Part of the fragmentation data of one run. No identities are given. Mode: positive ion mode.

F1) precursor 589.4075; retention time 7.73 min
-----
104.108 / 761;
148.072 / 986;
152.073 / 634;
158.113 / 662;
159.118 / 704;
178.995 / 733;
184.074 / 620;
261.105 / 887;
275.060 / 606;
279.135 / 986;
281.070 / 592;
293.169 / 676;
295.049 / 690;
299.190 / 986;
307.107 / 733;
307.219 / 578;
311.177 / 803;
321.077 / 563;
324.001 / 676;
329.144 / 634;
338.712 / 1000;
348.922 / 606;
350.877 / 733;
353.289 / 634;
382.929 / 986;
385.191 / 873;
398.387 / 719;
428.369 / 902;
429.164 / 733;
446.302 / 592;
505.250 / 606;
519.367 / 676;
523.325 / 817;
529.388 / 648;
587.352 / 676;
587.403 / 704
-----

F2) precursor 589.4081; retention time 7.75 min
-----
150.050 / 64;
212.947 / 52;
233.034 / 48;
239.116 / 71;
245.083 / 56;
246.944 / 50;
259.961 / 61;
262.167 / 55;
282.276 / 59;
297.142 / 60;
301.155 / 73;
304.261 / 1000;
304.312 / 61;
304.734 / 50;
305.264 / 910;
306.267 / 209;
307.263 / 94;
309.130 / 50;
309.162 / 62;
309.204 / 95;
311.254 / 93;
360.236 / 50;
414.147 / 57;
415.229 / 57;
446.239 / 60;
464.345 / 60;
476.100 / 67;
491.103 / 53;
491.380 / 71;
500.301 / 54;
529.411 / 60;
530.308 / 56;
553.270 / 48;
554.872 / 77;
555.853 / 90;
586.336 / 53
-----

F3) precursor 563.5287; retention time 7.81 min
-----
104.107 / 448;
119.083 / 180;
123.115 / 164;
125.001 / 155;
142.120 / 218;
149.137 / 208;
158.964 / 173;
181.177 / 205;
184.070 / 426;
197.130 / 170;
199.198 / 177;
205.197 / 155;
206.113 / 151;
221.141 / 151;
223.048 / 202;
223.199 / 180;
226.218 / 199;
240.231 / 183;
240.268 / 192;
247.241 / 161;
251.155 / 177;
258.113 / 167;
265.251 / 372;
266.248 / 148;
282.281 / 1000;
284.154 / 148;
294.980 / 164;
304.260 / 300;
317.205 / 192;
341.287 / 148;
370.736 / 158;
373.158 / 183;
377.317 / 208;
447.243 / 161;
463.311 / 155;
520.332 / 158
-----

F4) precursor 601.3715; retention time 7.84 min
-----
107.047 / 422;
169.100 / 597;
184.071 / 486;
189.127 / 431;
207.055 / 1000;
207.098 / 495;
211.075 / 486;
220.934 / 468;
243.938 / 404;
262.919 / 853;
271.209 / 431;
274.268 / 413;
277.097 / 551;
287.229 / 431;
303.169 / 523;
307.219 / 477;
319.258 / 514;
335.292 / 477;
341.306 / 459;
344.132 / 413;
351.205 / 404;
352.194 / 422;
373.185 / 440;
375.172 / 431;
384.211 / 450;
447.328 / 413;
474.309 / 734;
475.080 / 560;
491.191 / 468;
502.422 / 404;
503.266 / 495;
505.223 / 431;
514.494 / 486;
527.348 / 514;
533.329 / 440;
542.417 / 431
-----

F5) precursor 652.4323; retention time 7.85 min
-----
95.086 / 145;
108.083 / 198;
118.047 / 156;
158.959 / 348;
174.955 / 142;
184.072 / 1000;
184.101 / 177;
186.077 / 150;
208.165 / 162;
213.127 / 136;
220.940 / 165;
226.952 / 162;
243.932 / 180;
251.121 / 153;
267.137 / 171;
267.270 / 124;
271.113 / 159;
283.122 / 136;
294.947 / 168;
304.268 / 130;
323.106 / 124;
337.157 / 139;
337.219 / 180;
347.122 / 127;
364.737 / 168;
373.194 / 139;
386.383 / 136;
419.266 / 130;
430.175 / 159;
438.195 / 147;
463.535 / 145;
515.162 / 180;
517.265 / 198;
526.247 / 145;
580.414 / 130;
649.435 / 136
-----

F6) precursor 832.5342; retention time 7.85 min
-----
105.069 / 155;
158.967 / 134;
184.073 / 1000;
185.076 / 126;
186.077 / 121;
226.960 / 113;
260.215 / 170;
263.148 / 113;
280.023 / 121;
310.310 / 152;
313.167 / 129;
324.295 / 157;
337.256 / 150;
362.919 / 116;
369.301 / 121;
377.264 / 134;
404.844 / 126;
414.293 / 134;
439.312 / 113;
453.274 / 150;
465.237 / 139;
474.911 / 157;
482.348 / 121;
548.310 / 144;
549.346 / 116;
550.334 / 113;
604.546 / 116;
616.411 / 113;
632.418 / 232;
634.368 / 150;
651.474 / 142;
675.319 / 113;
699.345 / 152;
770.546 / 126;
775.366 / 121;
828.523 / 142
-----

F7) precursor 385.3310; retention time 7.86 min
-----
96.090 / 231;
105.070 / 186;
111.041 / 186;
111.116 / 182;
119.085 / 622;
128.059 / 179;
133.099 / 225;
135.113 / 192;
145.100 / 208;
147.118 / 248;
149.134 / 189;
157.099 / 260;
159.118 / 1000;
161.133 / 567;
163.149 / 283;
171.117 / 182;
173.132 / 251;
174.140 / 199;
175.145 / 189;
185.131 / 241;
187.146 / 264;
201.164 / 199;
211.121 / 186;
213.165 / 375;
213.970 / 186;
214.169 / 205;
215.180 / 371;
217.032 / 192;
222.060 / 186;
241.198 / 212;
243.215 / 326;
245.286 / 257;
255.208 / 205;
317.284 / 182;
367.335 / 222;
383.202 / 192
-----

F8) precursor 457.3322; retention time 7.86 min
-----
109.026 / 553;
113.061 / 631;
139.114 / 437;
145.106 / 602;
157.099 / 379;
166.988 / 572;
173.136 / 544;
177.134 / 476;
178.083 / 553;
183.116 / 417;
184.074 / 1000;
187.026 / 485;
216.189 / 476;
239.012 / 427;
244.056 / 505;
255.177 / 466;
258.110 / 524;
262.912 / 388;
267.205 / 505;
307.115 / 583;
313.280 / 398;
314.066 / 398;
325.278 / 485;
331.151 / 427;
332.162 / 417;
359.236 / 437;
381.338 / 398;
388.891 / 544;
393.299 / 388;
405.193 / 398;
405.289 / 650;
415.286 / 427;
419.152 / 514;
437.346 / 398;
438.316 / 388;
455.196 / 485
-----

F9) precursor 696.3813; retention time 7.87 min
-----
97.066 / 208;
184.077 / 155;
185.078 / 208;
194.078 / 152;
199.091 / 167;
230.109 / 143;
301.145 / 152;
304.261 / 152;
320.874 / 164;
339.189 / 199;
346.699 / 173;
356.131 / 143;
367.060 / 188;
379.994 / 152;
407.893 / 176;
409.277 / 149;
413.259 / 241;
415.260 / 161;
415.314 / 161;
416.353 / 161;
428.262 / 193;
483.374 / 324;
488.869 / 179;
508.414 / 146;
510.426 / 158;
511.401 / 818;
511.722 / 146;
512.408 / 238;
513.390 / 610;
514.395 / 283;
514.410 / 301;
575.400 / 161;
637.392 / 1000;
638.387 / 232;
639.373 / 247;
693.966 / 164
-----

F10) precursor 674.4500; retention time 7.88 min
-----
126.091 / 43;
129.982 / 46;
138.092 / 36;
153.110 / 37;
173.093 / 46;
181.088 / 36;
184.073 / 1000;
185.075 / 64;
189.168 / 39;
207.063 / 40;
222.121 / 43;
240.234 / 41;
262.921 / 35;
313.092 / 49;
346.672 / 48;
381.274 / 40;
382.199 / 41;
391.338 / 40;
393.277 / 39;
393.288 / 34;
404.898 / 35;
411.121 / 43;
442.336 / 45;
442.838 / 36;
454.744 / 39;
472.298 / 40;
489.391 / 40;
494.411 / 43;
502.398 / 37;
516.462 / 41;
613.396 / 48;
653.027 / 52;
660.263 / 36;
672.454 / 56;
672.932 / 41;
674.456 / 118
-----

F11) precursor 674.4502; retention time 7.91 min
-----
104.105 / 78;
138.094 / 86;
147.083 / 84;
154.055 / 78;
156.102 / 84;
161.056 / 95;
179.109 / 96;
181.150 / 77;
184.071 / 1000;
185.073 / 81;
194.163 / 83;
200.951 / 175;
217.113 / 110;
226.937 / 83;
237.113 / 90;
245.032 / 76;
249.143 / 74;
254.109 / 78;
276.232 / 84;
307.148 / 80;
341.029 / 76;
356.076 / 92;
357.215 / 76;
367.035 / 76;
393.305 / 160;
395.285 / 139;
408.277 / 90;
410.887 / 86;
456.724 / 83;
489.380 / 77;
532.454 / 86;
614.320 / 92;
631.276 / 76;
671.468 / 77;
672.258 / 96;
672.412 / 90
-----

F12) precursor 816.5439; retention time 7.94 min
-----
125.057 / 227;
146.989 / 151;
155.084 / 157;
184.072 / 1000;
185.075 / 186;
186.074 / 140;
232.142 / 209;
262.138 / 140;
265.214 / 142;
285.219 / 163;
287.195 / 160;
384.195 / 183;
388.133 / 142;
439.337 / 137;
458.279 / 160;
459.375 / 140;
478.317 / 134;
483.370 / 177;
493.301 / 140;
509.876 / 157;
551.268 / 151;
553.396 / 131;
556.481 / 172;
565.754 / 172;
587.410 / 151;
613.425 / 154;
635.535 / 140;
651.458 / 145;
747.507 / 140;
776.379 / 142;
780.569 / 137;
796.572 / 151;
798.577 / 195;
799.580 / 215;
801.573 / 201;
814.547 / 134
-----

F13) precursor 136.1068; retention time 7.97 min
-----
94.066 / 83;
96.092 / 68;
106.069 / 117;
109.088 / 68;
118.067 / 91;
120.080 / 392;
121.089 / 1000;
132.079 / 70;
133.094 / 94;
134.097 / 131
-----

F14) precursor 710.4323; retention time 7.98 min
-----
123.110 / 174;
149.130 / 381;
168.149 / 177;
184.072 / 917;
185.151 / 177;
190.020 / 177;
199.091 / 291;
216.929 / 177;
220.030 / 184;
231.061 / 161;
241.114 / 191;
241.185 / 167;
242.185 / 181;
251.089 / 191;
255.161 / 191;
281.246 / 171;
316.104 / 174;
325.094 / 171;
341.293 / 187;
374.239 / 207;
375.244 / 171;
383.154 / 164;
394.317 / 164;
422.114 / 221;
428.255 / 191;
504.337 / 251;
508.246 / 171;
508.287 / 164;
525.450 / 937;
526.458 / 1000;
527.474 / 177;
537.911 / 174;
607.343 / 231;
618.789 / 184;
693.561 / 171;
708.517 / 184
-----

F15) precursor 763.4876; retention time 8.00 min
-----
94.056 / 335;
149.135 / 280;
150.060 / 447;
184.075 / 1000;
208.001 / 659;
216.080 / 286;
243.944 / 280;
250.093 / 298;
288.915 / 311;
304.266 / 286;
311.939 / 286;
314.059 / 292;
323.299 / 373;
326.197 / 354;
326.298 / 317;
341.700 / 348;
352.919 / 286;
363.074 / 342;
408.898 / 286;
462.280 / 379;
483.371 / 317;
495.316 / 329;
513.388 / 329;
531.726 / 286;
538.308 / 348;
552.385 / 298;
555.303 / 304;
575.449 / 497;
577.430 / 373;
579.402 / 329;
581.406 / 485;
621.367 / 398;
665.512 / 398;
674.434 / 311;
677.445 / 298;
760.464 / 646
-----

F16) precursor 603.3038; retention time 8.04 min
-----
105.111 / 102;
125.058 / 115;
143.069 / 85;
177.159 / 109;
181.007 / 91;
183.072 / 104;
199.102 / 98;
206.118 / 89;
213.079 / 109;
221.232 / 116;
226.947 / 100;
244.111 / 85;
249.092 / 148;
262.919 / 115;
297.058 / 91;
316.984 / 113;
319.055 / 91;
331.294 / 102;
335.261 / 98;
337.054 / 96;
337.214 / 107;
339.102 / 91;
441.310 / 126;
443.262 / 216;
444.838 / 111;
457.332 / 105;
461.254 / 89;
463.280 / 100;
479.034 / 111;
483.364 / 200;
484.373 / 89;
505.349 / 1000;
506.295 / 89;
506.353 / 793;
508.356 / 190;
601.394 / 139
-----

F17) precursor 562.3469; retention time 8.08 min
-----
143.066 / 736;
169.087 / 792;
184.070 / 889;
206.122 / 764;
223.093 / 819;
226.953 / 695;
227.022 / 834;
234.142 / 819;
243.919 / 611;
261.185 / 625;
273.109 / 653;
282.282 / 639;
288.921 / 653;
303.110 / 695;
307.188 / 722;
336.930 / 597;
419.253 / 1000;
442.342 / 625;
463.342 / 597;
467.223 / 680;
469.389 / 750;
471.297 / 708;
485.280 / 597;
489.203 / 611;
493.372 / 722;
494.314 / 945;
495.230 / 736;
495.364 / 597;
500.403 / 722;
503.368 / 597;
507.301 / 764;
521.242 / 583;
524.286 / 597;
559.378 / 750;
559.495 / 680;
560.401 / 986
-----

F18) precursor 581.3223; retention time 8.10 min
-----
104.108 / 138;
109.105 / 157;
125.058 / 301;
135.083 / 152;
137.131 / 130;
138.132 / 154;
143.069 / 130;
155.010 / 285;
162.081 / 122;
170.114 / 119;
177.089 / 168;
184.076 / 190;
194.935 / 133;
209.110 / 125;
215.104 / 149;
217.053 / 127;
217.109 / 320;
226.943 / 176;
234.066 / 122;
251.168 / 157;
269.096 / 171;
303.131 / 195;
311.929 / 160;
336.215 / 133;
337.084 / 141;
341.305 / 157;
389.299 / 127;
398.184 / 135;
443.322 / 160;
465.259 / 138;
465.348 / 282;
483.367 / 1000;
484.370 / 331;
506.374 / 130;
579.348 / 127;
579.388 / 236
-----

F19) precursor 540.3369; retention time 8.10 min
-----
104.108 / 470;
115.003 / 496;
122.042 / 462;
158.960 / 436;
173.023 / 359;
200.952 / 735;
206.120 / 513;
217.100 / 539;
226.952 / 393;
237.108 / 385;
245.083 / 453;
265.176 / 393;
305.913 / 453;
339.290 / 487;
383.241 / 359;
401.260 / 402;
417.751 / 410;
418.260 / 598;
433.335 / 368;
439.338 / 479;
440.349 / 376;
451.480 / 521;
480.331 / 402;
481.051 / 453;
481.282 / 479;
496.347 / 385;
498.211 / 444;
498.353 / 359;
509.060 / 496;
521.324 / 385;
529.192 / 385;
537.280 / 590;
537.312 / 504;
538.301 / 393;
538.339 / 513;
538.383 / 1000
-----

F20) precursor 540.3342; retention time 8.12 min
-----
133.089 / 607;
134.999 / 713;
179.024 / 596;
181.051 / 447;
184.073 / 575;
200.953 / 1000;
225.104 / 585;
228.117 / 500;
267.263 / 436;
299.220 / 575;
318.177 / 703;
327.107 / 532;
331.183 / 553;
339.284 / 500;
344.228 / 500;
371.767 / 575;
402.967 / 543;
404.903 / 447;
423.301 / 468;
439.341 / 532;
442.354 / 436;
448.284 / 617;
449.321 / 500;
469.319 / 543;
472.299 / 468;
482.360 / 468;
497.355 / 564;
500.100 / 447;
504.341 / 617;
510.353 / 617;
520.832 / 585;
530.207 / 479;
531.969 / 692;
537.377 / 447;
538.285 / 777;
538.374 / 628
-----

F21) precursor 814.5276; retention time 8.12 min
-----
184.073 / 1000;
185.079 / 134;
220.937 / 87;
226.945 / 73;
243.947 / 79;
248.042 / 71;
283.025 / 74;
283.276 / 89;
287.185 / 71;
294.940 / 71;
308.179 / 74;
308.294 / 73;
336.926 / 91;
339.272 / 70;
353.094 / 91;
369.128 / 86;
397.263 / 90;
404.907 / 70;
439.303 / 73;
452.300 / 90;
492.854 / 87;
508.807 / 76;
528.866 / 94;
536.343 / 86;
625.386 / 70;
656.532 / 100;
757.530 / 114;
758.418 / 76;
759.574 / 71;
777.505 / 79;
794.449 / 99;
796.532 / 87;
798.606 / 73;
809.520 / 84;
811.599 / 89;
812.393 / 76
-----

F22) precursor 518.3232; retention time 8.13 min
-----
121.063 / 566;
125.097 / 699;
132.993 / 795;
133.085 / 578;
135.008 / 663;
163.101 / 747;
176.993 / 494;
203.048 / 554;
211.098 / 832;
213.089 / 591;
220.133 / 530;
226.954 / 747;
244.949 / 651;
245.089 / 591;
246.943 / 723;
279.088 / 530;
287.003 / 554;
303.251 / 530;
306.257 / 603;
339.263 / 591;
341.299 / 819;
357.318 / 687;
386.879 / 566;
389.310 / 530;
417.043 / 578;
430.922 / 639;
433.147 / 494;
434.760 / 494;
445.278 / 1000;
459.338 / 530;
475.340 / 711;
477.303 / 494;
480.360 / 554;
502.283 / 494;
516.309 / 940;
516.324 / 819
-----

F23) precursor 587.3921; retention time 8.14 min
-----
151.070 / 932;
159.125 / 562;
176.109 / 808;
194.934 / 726;
223.148 / 740;
239.232 / 562;
242.925 / 671;
247.046 / 589;
260.927 / 562;
268.086 / 808;
279.157 / 575;
290.136 / 685;
327.160 / 644;
337.159 / 658;
345.213 / 603;
363.297 / 644;
383.960 / 548;
415.211 / 699;
427.285 / 835;
429.377 / 603;
457.315 / 808;
464.828 / 617;
469.353 / 685;
502.300 / 1000;
506.349 / 589;
518.345 / 671;
518.399 / 603;
519.346 / 630;
522.353 / 808;
528.384 / 617;
547.851 / 712;
568.339 / 835;
579.299 / 740;
584.297 / 644;
584.443 / 575;
585.384 / 808
-----

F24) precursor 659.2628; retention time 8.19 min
-----
105.073 / 249;
111.116 / 193;
173.088 / 227;
184.068 / 266;
236.111 / 279;
274.149 / 197;
278.241 / 494;
279.117 / 227;
291.072 / 193;
293.093 / 202;
320.143 / 240;
343.116 / 185;
376.326 / 313;
377.236 / 270;
377.325 / 219;
378.075 / 253;
391.287 / 219;
411.376 / 202;
441.319 / 275;
443.358 / 197;
505.352 / 498;
516.475 / 210;
519.233 / 189;
520.363 / 223;
532.459 / 326;
534.485 / 1000;
535.491 / 532;
536.483 / 339;
541.372 / 275;
543.384 / 185;
561.384 / 185;
581.241 / 189;
641.397 / 292;
644.394 / 185;
657.366 / 206;
657.375 / 335
-----

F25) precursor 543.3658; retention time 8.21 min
-----
104.108 / 425;
115.040 / 522;
137.081 / 434;
149.018 / 434;
175.150 / 601;
184.076 / 531;
192.106 / 381;
192.964 / 451;
201.958 / 389;
201.989 / 389;
203.005 / 416;
203.122 / 584;
207.141 / 566;
209.122 / 425;
231.027 / 469;
232.105 / 496;
238.907 / 389;
251.183 / 407;
265.172 / 416;
278.234 / 487;
285.141 / 699;
303.265 / 496;
327.229 / 398;
339.159 / 460;
343.224 / 407;
386.653 / 434;
433.218 / 434;
442.216 / 522;
457.312 / 434;
474.304 / 557;
474.828 / 540;
479.311 / 1000;
481.338 / 398;
482.295 / 478;
483.331 / 434;
498.322 / 407
-----

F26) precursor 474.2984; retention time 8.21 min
-----
97.117 / 582;
99.046 / 466;
113.057 / 485;
134.997 / 456;
171.062 / 466;
173.098 / 582;
177.109 / 446;
189.097 / 427;
200.960 / 427;
204.064 / 466;
206.154 / 495;
211.020 / 582;
215.174 / 592;
220.134 / 582;
221.170 / 582;
250.180 / 1000;
258.167 / 485;
262.170 / 466;
265.130 / 544;
266.165 / 456;
279.201 / 495;
302.240 / 446;
310.184 / 660;
336.927 / 592;
345.296 / 544;
360.882 / 864;
375.360 / 602;
386.191 / 602;
409.333 / 544;
434.698 / 524;
435.354 / 505;
444.353 / 515;
455.348 / 456;
471.366 / 631;
472.251 / 446;
472.370 / 922
-----

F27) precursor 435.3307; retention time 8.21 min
-----
91.055 / 185;
95.087 / 286;
107.049 / 193;
107.084 / 318;
119.087 / 179;
133.101 / 303;
136.113 / 196;
143.086 / 211;
145.101 / 479;
147.079 / 193;
147.114 / 274;
159.116 / 393;
161.131 / 330;
163.111 / 259;
173.130 / 330;
177.128 / 315;
187.148 / 182;
193.189 / 179;
205.948 / 188;
207.212 / 199;
214.168 / 202;
219.145 / 190;
227.180 / 202;
231.176 / 217;
233.223 / 220;
241.197 / 324;
257.180 / 274;
269.229 / 298;
353.321 / 1000;
354.321 / 277;
368.341 / 185;
369.308 / 193;
371.334 / 592;
381.315 / 717;
382.319 / 229;
399.324 / 503
-----

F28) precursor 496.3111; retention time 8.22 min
-----
127.151 / 67;
136.051 / 81;
138.062 / 67;
139.074 / 75;
159.085 / 72;
161.100 / 76;
167.108 / 75;
184.072 / 127;
207.129 / 76;
209.070 / 69;
209.119 / 82;
226.950 / 261;
237.117 / 73;
297.364 / 69;
303.089 / 75;
325.202 / 67;
351.175 / 70;
358.915 / 85;
384.168 / 78;
389.232 / 82;
393.247 / 79;
399.316 / 70;
410.864 / 72;
415.326 / 79;
434.993 / 69;
439.316 / 90;
453.332 / 114;
454.328 / 78;
455.304 / 82;
456.298 / 79;
456.328 / 87;
457.330 / 1000;
457.426 / 73;
457.789 / 87;
458.334 / 213;
494.348 / 79
-----

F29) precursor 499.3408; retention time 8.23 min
-----
90.984 / 354;
123.088 / 387;
158.963 / 1000;
185.011 / 249;
221.040 / 260;
226.946 / 310;
233.977 / 276;
262.257 / 320;
263.025 / 348;
303.106 / 238;
336.700 / 370;
337.222 / 298;
337.661 / 337;
348.011 / 210;
362.331 / 304;
372.238 / 392;
381.154 / 221;
385.299 / 204;
407.804 / 260;
417.970 / 359;
435.291 / 199;
439.309 / 464;
440.327 / 238;
441.331 / 326;
443.337 / 315;
457.052 / 326;
457.329 / 630;
458.146 / 193;
458.338 / 204;
471.382 / 199;
479.305 / 276;
481.228 / 265;
485.350 / 188;
486.433 / 254;
497.322 / 243;
497.367 / 287
-----

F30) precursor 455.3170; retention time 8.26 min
-----
91.056 / 594;
113.063 / 573;
123.117 / 541;
124.081 / 625;
137.058 / 625;
151.073 / 656;
158.100 / 573;
162.943 / 396;
170.997 / 531;
184.078 / 489;
198.064 / 677;
203.183 / 312;
218.067 / 458;
228.024 / 521;
246.158 / 1000;
259.053 / 427;
260.137 / 302;
265.191 / 323;
267.152 / 416;
301.078 / 594;
320.199 / 333;
321.208 / 406;
326.221 / 396;
327.091 / 396;
354.287 / 302;
356.016 / 323;
365.283 / 396;
370.187 / 885;
374.954 / 500;
395.285 / 479;
410.310 / 479;
411.244 / 552;
413.262 / 396;
453.305 / 719;
453.313 / 469;
453.811 / 375
-----

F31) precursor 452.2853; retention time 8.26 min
-----
107.052 / 1000;
136.939 / 567;
155.106 / 597;
173.017 / 985;
175.945 / 612;
195.964 / 761;
248.998 / 776;
277.182 / 597;
277.225 / 582;
298.202 / 776;
306.172 / 627;
331.218 / 970;
402.994 / 672;
406.329 / 776;
411.226 / 642;
411.295 / 627;
415.142 / 687;
419.304 / 657;
428.062 / 717;
432.310 / 672;
433.411 / 866;
450.282 / 642;
450.338 / 597
-----

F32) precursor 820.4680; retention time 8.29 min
-----
104.106 / 187;
109.103 / 138;
184.072 / 1000;
185.079 / 298;
186.076 / 113;
265.071 / 113;
277.173 / 270;
305.115 / 115;
340.695 / 130;
342.315 / 140;
364.215 / 156;
365.211 / 181;
407.281 / 128;
410.298 / 163;
457.796 / 115;
493.246 / 136;
521.271 / 138;
560.628 / 130;
617.477 / 986;
618.474 / 259;
619.486 / 125;
635.493 / 354;
636.482 / 171;
636.534 / 123;
639.483 / 117;
759.526 / 255;
760.545 / 202;
761.453 / 354;
761.467 / 265;
761.485 / 375;
763.494 / 241;
816.580 / 239;
817.556 / 212;
817.605 / 142;
818.534 / 226;
818.603 / 525
-----

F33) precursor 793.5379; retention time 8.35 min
-----
171.080 / 97;
184.070 / 1000;
221.170 / 116;
250.152 / 72;
280.945 / 73;
306.280 / 132;
317.176 / 68;
323.137 / 102;
329.135 / 68;
336.287 / 78;
343.094 / 67;
343.238 / 91;
365.295 / 79;
369.146 / 67;
384.139 / 116;
398.886 / 122;
407.176 / 68;
407.341 / 85;
410.314 / 105;
437.331 / 68;
480.172 / 70;
486.999 / 85;
493.286 / 87;
500.900 / 96;
511.332 / 82;
530.293 / 75;
558.218 / 76;
574.352 / 78;
594.549 / 82;
595.273 / 81;
661.440 / 72;
725.448 / 81;
757.577 / 99;
772.594 / 75;
780.530 / 82;
784.890 / 93
-----

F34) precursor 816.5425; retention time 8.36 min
-----
104.108 / 197;
158.957 / 79;
160.980 / 87;
184.073 / 1000;
185.077 / 74;
219.053 / 95;
220.100 / 81;
220.123 / 106;
336.929 / 76;
345.680 / 81;
358.194 / 76;
364.208 / 76;
395.317 / 82;
396.338 / 77;
404.908 / 76;
407.164 / 84;
411.000 / 74;
437.173 / 74;
451.292 / 94;
473.172 / 100;
480.200 / 87;
518.490 / 84;
532.858 / 84;
613.487 / 84;
617.432 / 81;
631.486 / 76;
634.320 / 105;
647.525 / 77;
682.378 / 118;
749.525 / 77;
759.530 / 221;
760.550 / 95;
768.699 / 87;
799.549 / 84;
812.493 / 87;
814.572 / 140
-----

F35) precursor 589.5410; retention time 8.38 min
-----
105.077 / 50;
151.117 / 53;
153.085 / 38;
189.157 / 60;
233.146 / 39;
236.204 / 53;
250.174 / 36;
263.118 / 36;
275.092 / 53;
289.144 / 50;
291.089 / 43;
295.178 / 39;
297.110 / 42;
304.266 / 95;
305.160 / 36;
306.172 / 61;
306.275 / 1000;
307.204 / 100;
307.276 / 183;
308.283 / 65;
340.291 / 56;
343.222 / 39;
344.214 / 41;
385.248 / 65;
403.182 / 50;
434.336 / 38;
439.277 / 39;
456.303 / 49;
466.305 / 38;
485.274 / 38;
489.343 / 52;
526.391 / 44;
529.959 / 37;
571.390 / 53;
587.337 / 41;
587.416 / 107
-----

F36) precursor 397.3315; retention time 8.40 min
-----
109.100 / 415;
117.070 / 276;
119.084 / 306;
133.101 / 344;
143.082 / 319;
147.086 / 235;
147.116 / 375;
149.134 / 313;
155.081 / 437;
157.099 / 412;
158.032 / 211;
159.116 / 1000;
161.129 / 464;
163.111 / 276;
163.146 / 266;
171.114 / 359;
173.134 / 433;
174.137 / 288;
177.128 / 232;
177.164 / 334;
185.133 / 737;
186.145 / 214;
187.148 / 563;
191.141 / 214;
199.147 / 223;
201.160 / 331;
213.161 / 245;
218.197 / 232;
219.209 / 214;
233.216 / 319;
241.159 / 294;
241.185 / 288;
252.181 / 282;
279.211 / 483;
304.267 / 241;
377.313 / 214
-----

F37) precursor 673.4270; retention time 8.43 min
-----
133.096 / 431;
135.004 / 431;
171.075 / 543;
181.086 / 448;
184.074 / 578;
203.105 / 483;
213.164 / 560;
233.122 / 569;
243.112 / 448;
249.112 / 448;
257.135 / 621;
280.276 / 440;
301.212 / 560;
327.215 / 483;
330.914 / 414;
339.287 / 422;
393.298 / 414;
396.244 / 448;
403.199 / 457;
408.295 / 414;
458.249 / 491;
473.377 / 474;
488.913 / 448;
489.357 / 466;
502.292 / 491;
529.372 / 422;
537.378 / 457;
539.417 / 457;
559.297 / 440;
571.972 / 509;
578.382 / 509;
587.468 / 526;
638.273 / 422;
670.414 / 500;
671.357 / 448;
671.435 / 1000
-----

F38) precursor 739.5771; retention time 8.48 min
-----
137.053 / 44;
158.965 / 38;
165.054 / 39;
184.073 / 227;
186.085 / 34;
269.210 / 72;
287.228 / 39;
307.162 / 48;
327.222 / 42;
339.215 / 40;
357.088 / 35;
379.276 / 32;
381.296 / 1000;
382.114 / 31;
382.298 / 277;
383.307 / 48;
391.315 / 37;
398.263 / 41;
430.318 / 37;
433.304 / 31;
464.910 / 34;
503.313 / 31;
514.321 / 33;
553.479 / 80;
554.492 / 50;
555.485 / 35;
591.394 / 35;
635.404 / 42;
647.465 / 35;
675.523 / 39;
686.503 / 36;
735.502 / 34;
736.499 / 34;
736.543 / 60;
737.465 / 65;
737.557 / 33
-----

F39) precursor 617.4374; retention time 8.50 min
-----
119.092 / 710;
135.124 / 826;
140.068 / 855;
146.982 / 855;
157.096 / 1000;
165.092 / 666;
195.099 / 724;
199.125 / 695;
213.048 / 681;
235.028 / 913;
235.120 / 840;
265.085 / 623;
303.134 / 811;
329.255 / 811;
333.301 / 594;
340.347 / 637;
375.229 / 985;
424.235 / 739;
443.311 / 855;
446.898 / 652;
479.231 / 608;
481.347 / 739;
497.415 / 869;
501.325 / 681;
506.368 / 724;
520.373 / 666;
524.016 / 768;
528.353 / 724;
532.184 / 681;
532.368 / 695;
547.322 / 695;
598.459 / 797;
601.421 / 652;
602.448 / 623;
615.358 / 942;
615.427 / 681
-----

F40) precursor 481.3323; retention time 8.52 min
-----
113.054 / 487;
125.061 / 667;
131.047 / 795;
149.059 / 603;
159.085 / 628;
161.054 / 744;
165.087 / 680;
171.068 / 359;
184.074 / 615;
190.050 / 1000;
198.115 / 346;
203.099 / 551;
235.162 / 462;
239.245 / 692;
263.167 / 462;
270.010 / 654;
278.908 / 513;
299.189 / 462;
340.284 / 487;
345.238 / 615;
348.959 / 513;
368.238 / 654;
372.873 / 436;
419.342 / 526;
424.181 / 603;
435.262 / 577;
437.303 / 410;
438.306 / 718;
439.324 / 462;
440.326 / 538;
442.341 / 769;
463.213 / 628;
463.350 / 526;
466.323 / 423;
479.281 / 615;
479.324 / 513
-----

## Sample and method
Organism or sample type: Acropora yongei
Instrument: maXis
Method: C18 UPLC, positive ESI, maXis Q-TOF
Extract: 70% methanol
Material: coral tissue extract
Study: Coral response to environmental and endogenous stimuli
